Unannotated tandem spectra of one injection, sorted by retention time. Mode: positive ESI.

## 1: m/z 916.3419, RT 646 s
# ProductMz,height
916.3353,1000
858.7607,14
614.8945,9
613.8930,94
612.8865,258
611.8801,282
610.8683,24

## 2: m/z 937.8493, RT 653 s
# ProductMz,height
887.7483,1000
871.7745,102
579.5324,72
89.0722,37
88.1130,253

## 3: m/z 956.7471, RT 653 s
# ProductMz,height
956.7538,936
950.9070,233
950.7427,57
937.8917,516
936.8895,198
912.7650,39
887.7435,102
874.7840,52
871.7716,1000

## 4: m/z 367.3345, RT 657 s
# ProductMz,height
367.3378,175
322.3108,32
89.1160,357
88.1129,1000

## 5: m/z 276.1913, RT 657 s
# ProductMz,height
276.1943,1000
234.1851,953
233.1915,184
220.1343,311
218.1590,178
217.0511,91
194.0338,86
178.1195,138
176.0215,201
174.9675,109
164.0664,119
163.1087,176
161.1240,52
161.1002,87
158.0122,164
136.0737,80
121.0666,57
98.9773,51

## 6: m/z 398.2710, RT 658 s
# ProductMz,height
398.2750,264
381.2441,131
363.2411,41
337.2812,86
337.2559,78
337.2139,1000
337.1058,85
279.1000,40
276.2062,60
276.1881,182
234.1828,389
233.1900,88
217.0440,60
176.0257,93
175.1332,68
173.1162,43
88.1137,63
59.0525,114

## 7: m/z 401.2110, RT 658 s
# ProductMz,height
401.2118,1000
398.3238,57
398.2732,215
398.2335,29
398.1803,35
381.2528,81
357.1439,77
355.2032,57
337.2403,30
337.2113,295
321.2255,32
316.1964,38
297.1657,33
279.0904,45
276.1986,96
234.1846,69
233.1728,52
88.1110,37

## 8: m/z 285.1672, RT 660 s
# ProductMz,height
285.1662,1000
268.1400,32
247.1180,82
243.0121,27
239.1236,27
229.1070,135
226.9955,235
217.0415,28
201.9589,46
201.1210,47
200.9640,30
199.9643,32
199.0247,181
183.0146,68
173.0410,355
155.0298,51
142.0873,53
138.9669,43

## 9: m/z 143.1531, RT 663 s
# ProductMz,height
143.1542,1000
125.1081,12
102.0922,15
101.1090,44
84.0819,29
60.0477,15
59.0630,100

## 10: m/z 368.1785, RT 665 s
# ProductMz,height
366.2645,1000
351.2387,191
279.0931,113
101.0604,130
90.1181,51
89.1162,320
88.1130,643
59.0537,33

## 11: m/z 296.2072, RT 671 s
# ProductMz,height
279.1599,191
205.0851,179
149.0229,1000

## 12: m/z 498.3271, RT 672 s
# ProductMz,height
498.3325,1000
481.3094,36
463.3336,15
413.2648,100
279.1613,182
261.1686,14
233.1774,16
231.1581,18
205.0854,100
203.1272,37
175.1326,25
173.1158,15
149.0231,462
115.0764,15
87.0444,30
59.0519,16

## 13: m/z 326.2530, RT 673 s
# ProductMz,height
309.2540,59
309.2304,1000
309.1947,59
251.1833,35
175.1333,240
173.0367,117
117.0949,105
99.0883,44
88.1140,124
59.0509,463
57.0406,50

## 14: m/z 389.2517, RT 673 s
# ProductMz,height
389.2482,988
384.3485,115
384.3236,295
384.2954,234
384.2593,62
384.2371,42
367.2646,834
331.2119,1000
313.2870,49
309.2267,225
302.1402,327
301.1358,115
285.1693,36
262.9748,53
233.1751,52
175.1355,108
149.0227,81
129.0589,51

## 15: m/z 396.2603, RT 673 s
# ProductMz,height
396.2593,260
389.2495,1000
389.1670,40
384.3304,153
384.3004,50
384.2773,45
384.2119,64
379.2223,51
367.2690,422
331.2103,426
309.2251,83
302.9808,37
302.1485,150
301.1406,70
118.1220,37
101.0594,106
88.1130,39

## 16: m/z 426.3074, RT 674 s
# ProductMz,height
426.3026,912
409.2785,541
396.3445,55
396.2628,440
389.2504,1000
384.3249,247
384.2899,115
379.2227,53
372.3127,53
367.2668,508
351.2478,56
331.2085,484
309.2293,141
302.1481,146
217.1426,108
175.1269,58
149.0216,51
101.0605,216

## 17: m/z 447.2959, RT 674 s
# ProductMz,height
447.2915,932
440.2992,1000
440.2231,44
438.8816,40
426.3015,292
426.2656,52
423.2483,58
409.2764,260
405.2768,38
396.2718,58
389.2469,227
367.2646,93
331.2078,83
261.1748,34
231.1581,67
203.1246,50
198.9874,86
149.0230,62

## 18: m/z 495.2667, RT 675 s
# ProductMz,height
495.2732,47
447.2909,1000
440.3160,206
440.2794,282
426.3058,152
413.2629,459
409.2789,97
396.2538,49
389.2532,111
301.1396,47

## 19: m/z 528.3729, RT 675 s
# ProductMz,height
528.3698,606
511.3440,151
495.3307,50
495.3135,38
495.2613,119
447.2910,1000
440.3186,227
440.2861,248
426.3114,73
426.2792,51
413.2656,855
389.2601,62
389.2414,57
301.1437,71
233.1721,53
203.1274,100
175.1310,80
59.0520,47

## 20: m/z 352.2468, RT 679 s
# ProductMz,height
352.2415,749
335.2105,64
233.1723,32
175.1299,46
115.0749,56
87.0451,42
74.0978,1000
59.0521,39

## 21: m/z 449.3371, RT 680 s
# ProductMz,height
449.3362,846
352.3568,287
352.2410,191
59.0626,1000

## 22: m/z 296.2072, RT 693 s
# ProductMz,height
279.1604,175
205.0854,170
149.0230,1000

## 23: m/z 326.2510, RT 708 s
# ProductMz,height
326.2533,140
309.2279,1000
303.1770,44
285.1676,117
175.1329,100
173.0412,33
117.0913,38
59.0518,133

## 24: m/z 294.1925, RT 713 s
# ProductMz,height
294.1955,1000
277.1752,643
251.1842,74
249.1784,50
235.1660,66
233.1747,58
221.1167,520
203.1057,462
175.1213,123
165.0534,52
161.0957,726
151.0939,47
146.0728,45
133.1003,51
115.0743,109
101.0606,64
87.0453,88
59.0516,110

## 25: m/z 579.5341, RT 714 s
# ProductMz,height
579.5333,123
301.1407,1000

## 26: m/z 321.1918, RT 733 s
# ProductMz,height
298.0343,140
279.2178,154
279.1384,136
279.0357,111
278.9765,154
262.9814,431
260.9818,674
242.9725,541
238.1547,273
235.0317,119
219.1736,459
219.0771,137
196.1068,155
192.9865,144
191.0702,184
175.0407,151
174.9819,229
149.0231,1000

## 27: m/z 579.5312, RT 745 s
# ProductMz,height
579.5356,114
301.1414,1000

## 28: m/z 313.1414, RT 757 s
# ProductMz,height
205.0874,180
149.0230,1000
91.0554,193

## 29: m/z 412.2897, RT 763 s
# ProductMz,height
412.2883,310
395.2663,217
367.2615,70
233.1790,44
203.1242,55
175.1319,80
149.0222,1000
59.0507,82

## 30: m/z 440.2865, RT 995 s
# ProductMz,height
423.2593,286
405.2864,343
395.2592,198
382.2764,1000
382.2419,887
365.2160,421
347.2385,278
307.2117,129
289.1978,143
261.1702,157
233.1720,168
231.1596,479
203.1276,250
175.1311,205
173.1156,166
115.0724,163
87.0466,240
59.0509,169

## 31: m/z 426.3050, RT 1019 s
# ProductMz,height
426.3030,1000
412.2909,180
412.2719,222
412.2121,166
409.2841,518
409.2589,193
409.2301,124
395.2708,800
395.2519,475
367.2728,157
233.1699,203
203.1228,233
175.1323,235
159.1057,232
131.0666,86
101.0593,518
87.0475,344
59.0542,273

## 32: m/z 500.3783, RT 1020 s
# ProductMz,height
500.3717,673
483.3419,537
442.3474,104
442.3308,436
426.3171,311
426.2736,87
425.3117,1000
412.2969,175
412.2790,190
409.2917,195
409.2702,137
395.2692,140
367.2699,99
291.2150,88
233.1750,494
175.1343,624
117.0899,158
59.0510,193

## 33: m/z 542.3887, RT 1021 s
# ProductMz,height
542.3857,1000
528.3777,980
525.3604,286
511.3435,378
500.3971,363
500.3687,887
483.3569,796
442.3432,394
442.3116,217
426.2964,122
425.3204,325
425.3002,203
412.3020,124
409.2825,158
409.2693,139
233.1743,317
217.1412,161
175.1300,370

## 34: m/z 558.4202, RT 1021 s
# ProductMz,height
558.4134,955
542.3932,885
541.3943,312
528.3814,617
528.3403,154
525.3365,117
511.3443,339
500.3734,1000
483.3526,628
442.3301,201
425.3182,395
425.3034,115
409.2875,200
291.2184,223
233.1731,263
203.1227,150
175.1317,249
59.0546,272

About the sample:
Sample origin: Mus musculus
This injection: run type: standard; material: lipid standards; method: QTOF positive mode
Project: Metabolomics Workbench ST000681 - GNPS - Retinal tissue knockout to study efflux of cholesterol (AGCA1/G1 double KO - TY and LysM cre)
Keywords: Metabolomics Workbench, ST000681, MS analysis
Accession: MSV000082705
